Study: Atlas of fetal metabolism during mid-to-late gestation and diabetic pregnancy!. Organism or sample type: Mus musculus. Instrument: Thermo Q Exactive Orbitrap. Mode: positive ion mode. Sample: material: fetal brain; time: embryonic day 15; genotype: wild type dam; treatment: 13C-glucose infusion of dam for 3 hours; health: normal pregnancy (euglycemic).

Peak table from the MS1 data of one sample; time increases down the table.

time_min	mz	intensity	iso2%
16.52	968.7756	3.9e4	-
16.52	508.8457	3.7e4	-
16.52	592.8278	3.7e4	-
16.52	842.8019	3.6e4	-
16.52	822.7927	3.4e4	-
16.52	590.8549	3.4e4	-
16.52	685.8282	3.1e4	-
16.52	727.8191	3.1e4	-
16.52	926.7848	2.9e4	-
16.52	906.7748	2.8e4	-
16.52	643.8369	2.8e4	-
16.52	552.8098	2.7e4	-
16.52	895.7837	2.6e4	-
16.52	769.8104	2.6e4	-
16.52	486.8376	2.6e4	-
16.52	789.8199	2.6e4	-
16.52	937.7748	2.5e4	-
16.52	853.7923	2.5e4	-
16.52	601.8458	2.4e4	-
16.52	614.8112	2.2e4	-
16.52	579.8642	2.1e4	-
16.52	696.8192	1.9e4	-
16.52	862.8119	1.8e4	-
16.52	831.8113	1.6e4	-
16.52	212.0331	1.6e4	-
16.52	946.7949	1.5e4	-
16.52	760.7923	1.3e4	-
16.52	928.7560	9.9e3	-
16.52	528.8539	7.7e3	-
16.52	804.7557	7.4e3	-
16.52	537.8729	7.1e3	-
16.52	517.8641	7.1e3	-
16.52	678.7861	6.9e3	-
16.52	658.7731	6.4e3	-
16.52	844.7740	6.4e3	-
16.57	380.8995	1.8e5	-
16.57	340.8812	1.5e5	-
16.57	358.9176	1.1e5	-
16.57	800.8107	9.4e4	-
16.57	380.8738	7.8e4	-
16.57	446.8454	6.8e4	-
16.57	884.7931	6.6e4	-
16.57	694.8462	6.5e4	-
16.57	252.9278	6.0e4	-
16.57	738.8103	4.4e4	-
16.57	705.8374	4.0e4	-
16.57	676.8098	3.9e4	-
16.57	442.8999	3.7e4	-
16.57	621.8553	3.7e4	-
16.57	747.8284	3.2e4	-
16.57	811.8010	3.0e4	-
16.57	208.9383	2.9e4	-
16.57	698.7929	2.7e4	-
16.57	128.9373	2.6e4	-
16.57	128.9141	2.3e4	-
16.57	559.8551	2.0e4	-
16.57	530.8298	2.0e4	-
16.57	236.0727	1.7e4	-
16.57	358.8921	1.6e4	-
16.57	612.8366	1.4e4	-
16.57	782.7748	1.4e4	-
16.57	128.9484	1.4e4	-
16.57	636.7932	1.4e4	-
16.57	990.7568	1.4e4	-
16.57	675.3386	1.3e4	-
16.57	168.9221	1.2e4	-
16.57	168.8877	9.5e3	-
16.57	720.7748	8.7e3	-
16.57	113.0599	6.0e3	-
16.57	136.0756	6.0e3	-
16.63	274.9355	1.7e5	-
16.63	212.9354	6.5e4	-
16.63	142.0054	2.8e4	-
16.63	682.8237	2.5e4	-
16.63	105.0426	2.4e4	-
16.63	724.8153	2.1e4	-
16.63	640.8328	2.0e4	-
16.63	766.8055	1.9e4	-
16.63	850.7889	1.8e4	-
16.63	735.8057	1.8e4	-
16.63	147.9979	1.7e4	-
16.63	808.7974	1.7e4	-
16.63	671.8328	1.7e4	-
16.63	777.7965	1.6e4	-
16.63	755.8150	1.6e4	-
16.63	819.7872	1.5e4	-
16.63	934.7709	1.5e4	-
16.63	693.8143	1.5e4	-
16.63	629.8421	1.5e4	-
16.63	713.8236	1.4e4	-
16.63	892.7798	1.4e4	-
16.63	216.0662	1.2e4	-
16.63	861.7790	1.2e4	-
16.63	903.7699	1.1e4	-
16.63	609.8322	1.1e4	-
16.63	797.8054	1.0e4	-
16.63	143.9847	8.9e3	-
16.63	704.8054	8.3e3	-
16.63	830.7785	7.4e3	-
16.69	106.9718	2.0e5	-
